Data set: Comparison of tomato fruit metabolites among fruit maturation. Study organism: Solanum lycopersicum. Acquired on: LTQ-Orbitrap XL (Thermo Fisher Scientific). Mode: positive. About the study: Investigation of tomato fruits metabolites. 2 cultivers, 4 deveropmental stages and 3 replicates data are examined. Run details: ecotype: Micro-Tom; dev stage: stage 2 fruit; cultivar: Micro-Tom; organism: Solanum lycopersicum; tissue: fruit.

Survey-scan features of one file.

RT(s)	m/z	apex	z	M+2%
944	598.271	1.1e5	1	-
944	466.192	4.6e4	-	-
946	533.259	2.3e5	1	-
946	399.140	2.2e5	1	-
946	167.107	3.8e4	-	-
947	371.206	6.8e4	1	-
949	122.027	6.3e4	-	-
949	605.270	3.9e4	1	-
950	153.018	4.1e4	-	-
952	255.159	5.2e4	-	-
954	464.249	4.7e4	-	-
955	452.249	5.4e4	-	-
955	642.276	5.0e4	-	-
957	424.217	9.7e4	1	-
957	261.171	4.6e4	-	-
958	540.244	1.1e5	1	-
958	245.138	7.1e4	-	-
958	219.102	6.0e4	-	-
958	523.217	5.1e4	1	-
958	237.112	4.5e4	-	-
960	492.186	1.2e5	1	-
960	231.106	1.1e5	-	-
960	312.123	6.9e4	-	-
961	858.266	1.8e5	1	11
961	679.187	7.2e4	1	-
961	351.714	5.0e4	2	-
963	434.202	8.4e4	1	-
963	596.291	7.9e4	1	-
963	319.139	6.6e4	-	-
963	231.050	3.8e4	-	-
965	413.217	8.9e4	1	-
965	380.191	7.1e4	1	-
965	348.274	5.9e4	-	-
965	451.117	5.8e4	-	-
965	430.243	5.2e4	-	-
965	201.112	4.2e4	-	-
966	470.223	4.7e4	-	-
966	251.164	3.9e4	-	-
973	240.159	5.8e4	-	-
975	468.244	5.3e4	-	-
975	364.197	4.7e4	-	-
975	235.185	3.8e4	-	-
976	414.233	3.1e5	1	-
976	550.177	7.1e4	1	-
976	191.183	5.8e4	-	-
976	381.359	3.7e4	-	-
981	334.165	6.3e4	-	-
981	468.205	5.1e4	-	-
981	738.282	4.6e4	-	-
983	352.175	7.8e4	1	-
983	462.176	7.0e4	1	-
983	352.233	3.8e4	-	-
984	566.244	9.9e4	1	-
986	371.206	1.2e5	1	-
986	380.191	5.2e4	-	-
986	702.297	4.4e4	1	-
989	446.181	2.3e5	1	-
989	689.335	1.4e5	1	-
989	506.223	1.4e5	1	-
993	597.181	1.4e5	1	-
994	303.050	1.5e5	1	-
994	435.128	6.5e4	1	-
994	465.103	5.4e4	-	-
996	400.244	6.1e4	1	-
998	269.199	6.1e4	-	-
998	564.359	4.2e4	-	-
999	250.191	1.6e5	1	-
999	273.076	3.7e4	-	-
1001	472.254	1.1e5	1	-
1001	229.122	5.2e4	-	-
1001	424.218	5.0e4	-	-
1001	268.195	4.0e4	-	-
1003	140.125	1.3e5	-	-
1003	449.178	1.0e5	1	-
1003	146.165	9.2e4	-	-
1003	149.140	7.9e4	-	-
1003	550.286	7.1e4	-	-
1003	209.154	5.2e4	-	-
1004	151.112	8.1e4	-	-
1004	279.243	5.8e4	-	-
1004	426.233	4.6e4	-	-
1006	788.297	5.3e4	1	-
1007	303.090	1.2e5	1	-
1007	540.244	7.6e4	1	-
1009	348.186	9.5e4	2	-
1009	535.275	3.9e4	-	-
1012	348.274	6.7e4	-	-
1012	460.218	5.7e4	-	-
1012	320.186	4.1e4	-	-
1013	772.448	3.2e5	1	11
1013	302.232	7.5e4	-	-
1013	602.244	3.8e4	-	-
1015	503.191	1.2e5	1	-
1015	1228.596	9.3e4	1	23
1015	295.102	9.0e4	-	-
1015	457.155	8.3e4	-	-
1015	325.113	5.2e4	-	-
1015	338.196	4.4e4	-	-
1017	304.248	2.7e5	1	-
1017	149.646	4.2e4	-	-
1019	449.108	1.3e5	1	-
1023	1160.403	9.0e4	1	20
1024	610.395	1.3e5	1	-
1024	542.288	9.8e4	2	-
1024	1066.543	5.6e4	1	-
1024	592.384	4.6e4	1	-
1026	533.283	5.0e4	2	-
1028	272.186	7.3e4	-	-
1028	470.259	5.2e4	-	-
1029	316.118	2.4e5	1	-
1029	434.238	1.2e5	1	-
1029	597.181	5.9e4	-	-
1029	435.128	4.7e4	-	-
1031	641.171	2.6e5	1	-
1031	317.065	9.6e4	1	-
1033	503.249	7.6e4	1	-
1038	462.176	2.5e5	1	-
1038	600.265	1.2e5	1	-
1038	413.217	5.3e4	-	-
1038	315.134	4.4e4	-	-
1039	238.191	5.0e4	-	-
1041	286.285	6.5e4	-	-
1042	401.181	2.1e5	1	-
1042	249.060	1.4e5	-	-
1042	383.170	1.4e5	1	-
1042	135.117	1.1e5	1	-
1042	419.191	1.0e5	1	-
1042	153.127	4.5e4	-	-
1042	231.050	4.3e4	-	-
1042	408.195	4.2e4	-	-
1042	365.160	4.1e4	-	-
1044	628.298	4.4e4	-	-
1044	302.233	4.3e4	-	-
1047	568.239	1.6e5	1	-
1047	570.254	6.1e4	1	-
1049	270.097	5.0e4	-	-
1051	608.385	4.0e4	-	-
1055	611.136	1.1e5	1	-
1055	1086.345	4.2e4	1	-
1057	1221.315	3.4e5	1	23
1057	449.108	1.5e5	1	-
1057	523.138	1.3e5	1	-
1057	633.142	9.9e4	1	-
1057	466.192	8.8e4	1	-
1057	333.044	8.4e4	2	-
1057	581.187	8.3e4	1	-
1057	152.790	6.9e4	-	-
1057	665.080	6.6e4	1	-
1057	635.118	5.0e4	-	-
1057	1219.435	4.4e4	1	-
1057	198.902	3.8e4	-	-
1059	611.184	1.6e5	1	-
1059	655.125	8.7e4	1	-
1059	325.057	8.2e4	2	-
1059	630.134	7.4e4	2	-
1059	626.171	6.7e4	1	-
1059	611.120	5.8e4	1	-
1059	695.113	5.3e4	1	-
1059	611.105	5.0e4	-	-
1059	611.210	4.8e4	1	-
1059	664.072	4.8e4	-	-
1059	611.113	4.3e4	-	-
1060	644.320	7.2e4	2	-
1063	679.187	8.5e4	1	-
1063	611.143	5.6e4	-	-
1063	602.244	5.3e4	-	-
1065	388.160	2.0e5	1	-
1067	434.238	3.2e5	1	-
1067	272.186	1.5e5	1	-
1067	371.206	1.1e5	1	-
1067	786.136	8.5e4	-	-
1067	209.154	5.3e4	-	-
1068	785.736	1.3e5	-	-
1068	785.936	1.2e5	-	-
1068	981.918	5.3e4	2	-
1068	981.667	4.5e4	2	-
1068	786.336	4.3e4	-	-
1068	641.171	4.1e4	-	-
1070	785.535	9.2e4	1	-
1070	654.947	4.4e4	3	-
1070	785.335	4.3e4	-	-
1078	436.218	3.0e5	1	-
1078	595.166	2.2e5	1	-
1078	608.234	1.3e5	1	-
1078	287.055	8.4e4	-	-
1078	506.223	6.9e4	-	-
1083	312.123	1.7e5	1	-
1083	659.325	1.4e5	2	-
1083	330.133	6.2e4	-	-
1083	147.031	5.5e4	-	-
1083	600.265	5.0e4	-	-
1083	1123.678	3.8e4	-	-
1085	224.186	4.4e4	-	-
1087	207.159	1.3e5	1	-
1089	626.244	7.5e4	-	-
1089	609.218	4.9e4	-	-
1090	976.511	2.0e5	1	16
1093	812.443	2.6e5	1	-
1093	465.103	1.3e5	1	-
1093	295.102	1.3e5	-	-
